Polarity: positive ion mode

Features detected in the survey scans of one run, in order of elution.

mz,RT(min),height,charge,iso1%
139.963,19.06,4.1e1,-,-
142.995,19.07,7.4e1,-,-
297.086,19.07,7.1e1,-,-
149.938,19.07,4.8e1,-,-
380.849,19.09,5.9e1,-,-
342.814,19.09,4.7e1,-,-
223.067,19.13,4.5e1,-,-
383.842,19.15,6.1e1,-,-
149.935,19.16,4.7e1,-,-
116.955,19.17,6.4e1,-,-
161.972,19.17,5.0e1,-,-
343.819,19.17,4.8e1,-,-
182.967,19.18,1.4e2,-,-
117.961,19.18,5.0e1,-,-
297.088,19.19,7.4e1,-,-
297.084,19.20,8.1e1,-,-
341.818,19.20,5.4e1,-,-
489.741,19.24,4.0e1,-,-
118.944,19.24,3.9e1,-,-
147.948,19.25,7.6e1,-,-
116.955,19.25,7.3e1,-,-
384.848,19.25,5.1e1,-,-
385.845,19.25,4.3e1,-,-
144.965,19.26,4.1e1,-,-
386.844,19.28,4.8e1,-,-
297.088,19.30,6.4e1,-,-
384.840,19.31,6.1e1,-,-
281.050,19.31,4.7e1,-,-
103.965,19.31,4.1e1,-,-
117.961,19.35,5.1e1,-,-
161.974,19.35,5.1e1,-,-
343.813,19.36,4.1e1,-,-
491.752,19.37,4.1e1,-,-
137.968,19.37,4.8e1,-,-
159.969,19.39,4.5e1,-,-
